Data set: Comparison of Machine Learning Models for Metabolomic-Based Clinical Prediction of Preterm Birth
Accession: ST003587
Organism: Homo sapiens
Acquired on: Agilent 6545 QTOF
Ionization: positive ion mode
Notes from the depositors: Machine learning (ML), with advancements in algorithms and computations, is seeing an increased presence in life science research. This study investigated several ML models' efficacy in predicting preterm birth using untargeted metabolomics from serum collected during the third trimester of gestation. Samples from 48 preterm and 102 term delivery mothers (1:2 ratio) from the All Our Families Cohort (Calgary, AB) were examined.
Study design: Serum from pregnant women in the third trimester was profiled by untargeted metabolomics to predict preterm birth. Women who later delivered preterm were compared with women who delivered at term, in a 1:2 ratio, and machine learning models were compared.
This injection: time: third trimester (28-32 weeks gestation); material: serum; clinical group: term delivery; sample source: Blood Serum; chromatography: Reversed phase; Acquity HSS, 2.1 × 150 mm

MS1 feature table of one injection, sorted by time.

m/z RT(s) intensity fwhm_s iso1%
222.146 383 2.7e3 8 -
399.177 383 8.5e2 3 -
208.075 383 1.7e3 3 27
683.417 383 1.5e3 8 -
103.955 383 5.5e2 82 -
209.115 383 1.2e3 4 -
252.157 384 9.8e2 4 -
299.145 384 8.6e2 5 -
375.718 384 6.2e2 8 -
235.094 384 8.0e2 4 -
197.115 384 9.3e2 4 -
190.086 384 6.3e2 3 -
375.216 385 1.6e3 8 -
157.077 385 1.1e3 3 -
403.229 385 4.5e2 13 -
279.156 385 7.3e2 16 -
727.443 386 7.8e2 9 36
609.344 386 7.3e2 8 -
285.130 386 5.9e2 4 -
299.182 386 5.0e2 4 -
255.193 386 1.2e3 4 -
265.104 386 6.5e2 7 -
121.089 386 5.9e2 3 -
122.097 387 2.8e3 4 -
337.161 387 2.1e3 3 -
293.135 387 1.7e3 5 -
144.138 387 8.9e2 4 -
293.195 387 6.5e2 6 -
397.229 388 1.3e3 9 41
177.007 388 5.6e2 72 -
243.157 388 1.6e3 4 -
277.141 388 1.1e3 14 -
279.120 388 6.7e2 4 -
653.370 388 4.9e2 11 -
195.099 389 1.3e3 4 -
341.193 389 8.4e2 4 -
323.145 389 6.4e2 18 -
297.166 389 4.6e2 40 -
433.276 389 1.8e3 9 -
329.156 389 1.0e3 8 -
419.744 389 5.9e2 7 -
241.177 389 6.7e2 3 -
241.104 390 9.0e2 4 -
246.242 390 1.6e3 4 -
434.279 390 4.5e2 7 -
192.107 390 5.3e2 18 -
419.243 391 1.3e3 7 -
124.551 391 4.6e2 15 -
214.143 391 1.4e3 3 -
238.178 392 3.0e3 4 12
304.028 392 8.0e2 3 -
302.032 392 1.2e3 3 -
477.302 392 2.8e3 9 22
382.205 392 6.2e2 6 -
81.520 393 2.9e3 90 -
236.089 393 6.1e2 3 -
238.149 393 4.9e2 11 -
432.256 393 1.2e3 6 -
441.255 393 9.9e2 8 52
193.120 394 1.7e3 7 -
107.086 394 4.9e2 20 -
291.120 394 4.6e2 5 -
263.089 394 4.9e2 2 -
404.220 395 4.5e2 9 -
205.122 395 7.7e2 3 -
219.099 395 5.3e2 5 -
339.177 396 6.9e2 9 -
241.141 396 4.8e2 8 -
122.096 396 2.0e3 6 -
264.232 396 9.3e2 4 -
463.270 396 7.4e2 8 -
219.174 396 1.9e3 4 -
306.242 396 1.1e3 3 -
236.162 396 5.2e2 4 -
144.138 397 2.1e3 3 -
263.125 397 1.7e3 7 15
522.331 397 8.2e2 9 -
208.134 397 4.6e2 4 -
256.160 397 6.9e2 5 -
485.282 397 5.3e2 9 52
68.993 397 1.9e3 89 -
170.575 397 1.9e3 4 18
387.234 397 1.2e3 6 20
243.159 398 3.0e3 4 13
261.169 398 2.6e3 3 16
314.232 398 1.6e3 4 21
331.209 398 2.1e3 7 -
305.134 398 1.5e3 4 -
287.184 398 1.3e3 4 -
299.117 398 6.6e2 3 -
329.187 398 5.3e2 11 -
150.062 398 5.1e2 5 -
183.135 398 4.6e2 3 -
214.143 398 2.6e3 4 12
178.122 398 4.9e2 5 -
263.161 399 2.4e3 4 22
566.358 399 1.0e3 10 -
90.008 399 1.1e3 76 -
285.130 400 4.6e2 5 -
401.168 400 2.0e3 3 19
269.115 400 1.5e3 3 -
398.193 400 4.6e2 2 -
142.562 401 1.8e3 3 -
279.120 401 5.3e2 5 -
109.101 401 1.6e3 4 -
227.125 401 1.4e3 4 -
610.384 401 1.0e3 9 -
289.095 401 9.4e2 3 -
188.000 401 4.7e2 4 -
257.136 401 4.6e2 5 -
311.146 401 8.4e2 10 -
131.001 402 6.8e2 4 -
331.151 402 8.4e2 4 -
653.407 402 3.2e3 9 -
285.166 402 1.9e3 7 -
170.154 403 2.1e3 3 -
375.234 403 1.9e3 5 17
697.433 404 1.9e3 9 27
248.128 404 1.2e3 4 -
654.410 404 8.7e2 9 -
271.115 404 2.3e3 5 13
238.144 404 4.5e2 6 -
360.211 404 1.7e3 9 36
89.008 405 5.4e2 88 -
253.177 405 5.0e2 3 -
535.307 405 4.9e2 13 -
251.125 405 8.4e2 9 -
208.133 405 1.0e3 4 -
301.162 405 8.3e2 6 -
265.176 405 5.5e2 8 -
215.104 405 5.4e2 5 -
382.726 406 8.7e2 8 -
253.140 406 1.1e3 5 -
741.458 406 1.0e3 9 -
269.172 406 9.9e2 4 -
261.109 406 8.2e2 4 -
382.224 407 2.3e3 9 -
177.089 407 9.2e2 3 -
297.131 407 5.4e2 4 -
393.246 407 4.7e2 6 -
401.759 407 4.5e2 9 -
579.333 407 5.5e2 9 -
237.146 408 2.1e3 4 -
329.192 408 1.5e3 7 -
419.260 408 9.8e2 8 -
785.484 408 6.3e2 8 -
237.109 408 2.0e3 6 -
334.237 408 1.3e3 4 -
226.974 408 8.2e2 4 -
96.960 408 4.9e2 74 -
112.059 408 5.9e2 4 -
404.237 409 2.5e3 9 38
193.120 409 1.5e3 5 -
123.081 409 8.0e2 14 -
623.359 409 6.0e2 10 -
415.259 409 4.6e2 8 -
431.260 409 4.5e2 13 -
183.101 409 1.0e3 7 -
217.081 409 5.3e2 3 -
423.773 409 5.2e2 9 -
667.386 410 5.5e2 9 -
210.146 410 2.6e3 3 -
188.164 410 9.6e2 4 -
126.549 410 5.5e2 4 -
426.250 410 1.9e3 9 43
448.263 410 1.5e3 8 50
345.188 410 7.8e2 5 -
339.177 410 7.5e2 6 -
265.141 411 9.2e2 5 -
463.286 411 6.5e2 7 -
219.174 411 5.8e2 8 -
585.269 412 9.7e2 3 29
475.286 412 4.6e2 9 -
315.177 413 2.6e3 3 13
470.778 413 6.1e2 8 -
205.120 413 2.9e3 4 14
264.159 413 7.7e2 3 -
470.277 414 1.2e3 8 -
492.289 414 8.6e2 9 55
389.213 414 1.0e3 9 -
519.312 414 4.4e2 9 -
373.219 414 8.8e2 7 -
259.054 415 9.9e2 4 -
319.117 415 7.7e2 4 -
323.146 415 5.8e2 12 -
271.151 415 1.8e3 4 -
301.198 415 1.7e3 5 -
230.175 415 1.6e3 4 -
355.172 415 6.7e2 4 -
302.044 415 6.1e2 4 -
257.047 415 4.5e2 3 -
203.128 416 2.8e3 3 -
449.211 416 2.5e3 2 19
222.102 416 2.1e3 2 26
125.096 416 1.5e3 3 -
142.056 416 1.3e3 3 -
298.073 416 1.2e3 3 -
132.549 416 1.1e3 4 -
157.122 416 1.0e3 3 -
443.194 416 9.8e2 2 -
287.080 416 8.5e2 4 -
514.303 416 7.1e2 8 46
289.141 416 6.5e2 8 -
274.049 416 5.0e2 3 -
107.085 416 4.8e2 5 -
153.091 416 6.4e2 3 -
149.540 416 6.1e2 3 -
162.068 416 5.9e2 3 -
411.228 416 5.6e2 10 -
465.176 416 4.9e2 1 -
282.101 416 4.6e2 4 -
198.185 416 5.8e2 4 -
308.184 416 5.7e2 6 -
167.065 416 5.1e2 4 -
223.094 417 2.0e3 4 -
417.245 417 5.8e2 7 -
536.315 417 5.3e2 7 -
288.154 417 4.5e2 3 -
241.119 417 8.1e2 4 -
433.240 417 6.8e2 9 -
339.141 417 5.2e2 8 -
295.151 418 2.1e3 7 15
423.198 418 1.6e3 4 21
158.154 418 9.3e2 4 -
279.039 419 1.6e3 3 -
355.208 419 9.3e2 4 -
256.130 419 4.9e2 4 -
455.254 419 4.6e2 10 -
105.935 419 4.5e2 44 -
328.247 419 1.1e3 4 -
193.120 420 8.2e2 6 -
265.104 420 7.8e2 4 -
337.162 421 5.9e2 10 -
123.080 421 4.5e2 3 -
209.151 421 8.5e2 5 -
253.140 422 1.4e3 5 -
461.271 422 5.1e2 15 -
70.012 422 1.3e3 88 -
427.192 423 5.3e2 4 -
283.151 423 1.0e3 5 -
321.167 423 4.4e2 10 -
233.114 423 1.5e3 4 -
142.976 423 5.9e2 54 -
337.197 423 5.5e2 5 -
261.110 424 1.7e3 3 -
101.949 424 6.3e2 50 -
383.203 424 4.8e2 9 -
61.508 424 4.6e2 11 -
313.198 424 9.0e2 4 -
381.187 424 5.4e2 12 -
353.193 424 4.5e2 6 -
292.153 425 1.5e3 3 -
249.146 425 1.3e3 17 -
535.344 425 1.6e3 10 27
491.317 425 1.0e3 9 28
291.120 425 5.8e2 6 -
223.130 425 4.8e2 4 -
236.162 425 2.4e3 8 -
579.370 425 2.1e3 9 26
123.080 426 5.4e2 9 -
253.105 426 1.4e3 4 -
88.509 426 6.7e2 85 -
191.164 426 5.9e2 4 -
623.396 427 2.5e3 10 -
251.125 427 1.2e3 5 -
311.182 427 1.0e3 4 -
285.203 427 1.0e3 3 -
254.174 427 5.6e2 4 -
378.241 427 4.5e2 6 -
84.959 428 1.8e3 86 -
253.177 428 1.7e3 4 -
255.156 428 9.2e2 4 -
667.422 428 2.2e3 10 30
367.219 428 1.6e3 8 -
585.269 428 8.3e2 3 39
389.232 428 2.3e3 7 35
490.297 428 1.5e3 6 -
624.399 428 7.1e2 9 -
400.254 428 4.8e2 9 -
102.970 429 5.1e2 76 -
408.767 429 4.8e2 10 -
411.245 429 2.5e3 10 41
263.125 429 1.4e3 3 -
711.448 429 1.7e3 10 35
367.720 429 5.3e2 10 -
163.075 430 2.6e3 4 13
423.199 430 9.3e2 4 -
117.069 430 6.3e2 5 -
270.206 430 4.6e2 3 -
433.260 430 2.3e3 11 45
145.064 430 9.8e2 3 -
142.042 430 7.7e2 4 -
455.224 430 4.5e2 6 -
455.773 430 8.9e2 10 -
292.188 430 5.9e2 6 -
422.267 431 4.9e2 8 -
359.137 431 2.9e3 4 -
320.183 431 8.7e2 3 -
430.780 431 6.9e2 6 38
376.126 431 6.4e2 5 -
238.104 431 5.7e2 2 -
381.118 431 5.5e2 6 -
259.063 431 5.4e2 4 -
143.107 431 4.8e2 4 -
603.281 431 3.0e3 2 25
185.569 431 2.6e3 4 18
328.096 431 2.2e3 4 -
615.308 431 1.6e3 3 32
292.211 431 1.4e3 4 -
755.474 431 1.2e3 9 35
221.153 431 9.9e2 4 -
203.094 431 9.4e2 4 -
370.129 431 7.7e2 4 -
799.501 431 7.5e2 7 36
107.085 431 7.3e2 3 -
153.091 431 5.6e2 3 -
166.075 431 5.2e2 3 -
921.419 431 5.0e2 2 -
209.048 431 4.8e2 4 -
867.502 431 4.6e2 2 -
404.125 431 4.6e2 6 -
189.113 431 4.6e2 4 -
239.163 432 3.1e3 4 16
171.102 432 3.0e3 3 -
125.096 432 1.9e3 4 -
382.144 432 1.4e3 5 -
609.291 432 1.4e3 3 30
602.274 432 1.4e3 3 -
158.154 432 1.2e3 4 -
889.484 432 1.0e3 2 37
169.595 432 8.1e2 4 -
165.056 432 8.0e2 4 -
355.125 432 5.7e2 4 -
369.123 432 5.3e2 3 -
625.262 432 4.8e2 2 -
843.526 432 4.8e2 8 -
301.198 432 1.3e3 12 19
284.057 432 5.2e2 4 -
373.219 432 1.6e3 7 21
648.334 432 7.9e2 4 35
398.109 432 4.7e2 6 -
455.271 433 1.8e3 11 -
626.352 433 1.2e3 3 44
521.312 433 1.1e3 10 -
380.279 433 6.0e2 4 -
353.193 433 8.4e2 5 -
300.197 433 7.9e2 3 -
466.315 434 2.0e3 3 24
477.285 434 1.6e3 9 51
412.283 434 6.4e2 3 -
277.119 434 6.4e2 2 -
521.812 434 5.6e2 9 -
223.097 434 2.1e3 4 -
181.086 434 2.0e3 4 -
499.297 434 1.4e3 9 -
252.634 434 7.0e2 3 -
488.298 434 1.9e3 4 26
474.806 434 6.1e2 9 -
263.088 434 4.9e2 3 -
452.793 434 4.8e2 11 -
430.294 434 4.7e2 3 -
160.544 435 5.4e2 4 -
285.166 435 8.4e2 6 -
499.799 435 6.6e2 9 -
375.220 435 5.8e2 3 -
261.145 435 1.4e3 5 -
531.282 435 8.5e2 3 -
478.352 435 6.8e2 3 -
86.517 435 5.7e2 13 -
587.349 435 5.5e2 9 -
263.123 436 1.4e3 5 -
313.097 436 1.1e3 4 -
246.119 436 8.8e2 2 -
543.324 436 8.7e2 7 -
172.028 436 8.4e2 4 -
217.119 436 6.8e2 5 -
339.177 436 6.4e2 5 -
490.221 436 5.5e2 2 -
319.083 436 5.1e2 4 -
330.263 436 5.0e2 4 -
233.114 436 4.8e2 5 -
546.248 436 4.5e2 2 -
219.159 436 2.8e3 4 12
188.000 436 2.5e3 3 -
241.141 436 2.5e3 5 -
131.001 436 2.4e3 4 -
347.208 436 1.7e3 2 33
150.072 436 1.1e3 4 -
57.069 436 8.1e2 3 -
175.080 436 7.9e2 5 -
521.262 436 6.4e2 3 -
127.112 436 2.0e3 3 -
170.083 436 1.6e3 4 -
320.101 436 1.3e3 4 -
291.156 436 1.3e3 7 -
327.140 436 9.7e2 6 -
109.101 436 7.0e2 5 -
249.107 436 6.5e2 5 -
565.337 436 6.1e2 8 -
469.239 436 5.6e2 3 -
